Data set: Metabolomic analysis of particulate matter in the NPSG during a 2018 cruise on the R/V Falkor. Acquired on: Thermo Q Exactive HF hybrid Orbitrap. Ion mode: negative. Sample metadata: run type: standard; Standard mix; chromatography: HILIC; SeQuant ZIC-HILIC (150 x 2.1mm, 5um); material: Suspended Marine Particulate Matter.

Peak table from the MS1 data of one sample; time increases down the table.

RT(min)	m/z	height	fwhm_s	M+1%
0.08	80.964	7.1e5	25	-
0.10	151.050	9.6e5	4	-
0.10	183.067	9.5e5	5	-
0.10	210.078	9.3e5	4	-
0.10	176.046	9.1e5	4	-
0.10	112.039	9.0e5	6	-
0.10	200.057	9.0e5	4	-
0.10	225.089	9.0e5	3	-
0.10	139.050	8.9e5	3	-
0.10	135.019	8.9e5	4	-
0.10	204.089	8.9e5	4	-
0.10	193.073	8.7e5	5	-
0.10	449.861	8.6e5	3	-
0.10	89.023	8.4e5	4	-
0.10	191.093	8.4e5	4	-
0.10	99.925	8.3e5	5	-
0.10	138.066	8.3e5	3	-
0.10	100.039	8.3e5	4	-
0.10	140.046	8.1e5	4	-
0.10	190.073	7.8e5	4	-
0.10	114.019	7.7e5	5	-
0.10	165.041	7.7e5	5	-
0.10	187.098	7.6e5	6	-
0.10	231.089	7.6e5	3	-
0.10	165.077	7.0e5	4	-
0.10	115.029	6.9e5	5	-
0.10	229.084	6.7e5	4	-
0.10	222.915	6.5e5	4	-
0.10	112.014	6.0e5	4	-
0.10	136.014	5.6e5	4	-
0.10	115.003	5.5e5	5	-
0.10	270.943	5.4e5	5	-
0.10	227.201	5.3e5	5	-
0.10	60.016	5.1e5	6	-
0.10	181.958	4.6e5	6	-
0.10	262.907	4.3e5	5	-
0.10	171.138	4.0e5	5	-
0.10	182.955	3.9e5	5	-
0.10	71.013	3.7e5	6	-
0.10	99.005	3.6e5	6	-
0.11	226.054	7.0e5	7	-
0.11	73.028	6.3e5	5	-
0.11	101.023	3.9e5	6	-
0.11	84.019	3.1e5	6	-
0.13	227.362	3.6e5	9	-
0.14	60.983	9.6e5	14	-
0.16	60.869	4.2e5	6	-
0.16	61.027	2.7e5	58	-
0.17	244.875	1.6e5	7	-
0.19	60.967	4.8e5	13	-
0.19	200.094	2.3e5	5	-
0.19	138.910	1.8e5	15	-
0.19	110.043	1.4e5	9	-
0.19	239.106	1.2e5	12	-
0.22	171.102	2.0e5	11	-
0.22	104.024	1.2e5	6	-
0.23	61.017	6.7e5	11	-
0.23	60.966	2.8e5	12	-
0.23	61.004	1.7e5	8	-
0.25	118.926	2.9e5	28	-
0.25	158.072	1.6e5	9	-
0.25	166.061	1.3e5	6	-
0.28	155.071	1.8e5	75	-
0.28	375.203	1.3e5	8	-
0.28	192.911	1.2e5	6	-
0.30	61.001	8.0e5	17	-
0.30	249.970	2.7e5	161	-
0.30	227.356	2.2e5	12	-
0.30	442.853	1.5e5	6	-
0.31	195.905	2.4e5	17	-
0.31	169.086	1.1e5	7	-
0.34	214.080	1.5e5	36	-
0.36	61.027	2.3e5	10	-
0.38	300.980	3.0e5	6	-
0.39	61.017	6.3e5	13	-
0.39	135.970	2.8e5	37	-
0.41	250.921	1.3e5	42	-
0.42	60.870	5.6e5	11	-
0.44	156.942	1.6e5	23	-
0.44	257.140	1.1e5	17	-
0.45	75.993	1.4e5	10	-
0.45	89.023	1.1e5	14	-
0.47	257.103	1.8e5	47	-
0.48	227.351	1.9e5	13	-
0.50	60.983	9.2e5	4	-
0.50	303.145	1.4e5	18	-
0.52	75.008	1.8e5	25	-
0.52	61.009	1.7e5	21	-
0.52	100.039	1.5e5	18	-
0.56	409.867	1.6e5	7	-
0.56	275.150	1.4e5	16	-
0.56	226.054	1.2e5	12	-
0.58	60.967	5.4e5	3	-
0.58	147.067	4.4e5	6	-
0.58	60.947	2.7e5	59	-
0.58	149.046	2.0e5	20	-
0.58	227.345	2.0e5	11	-
0.58	119.060	2.0e5	14	-
0.58	230.104	1.5e5	4	-
0.58	133.059	1.3e5	15	-
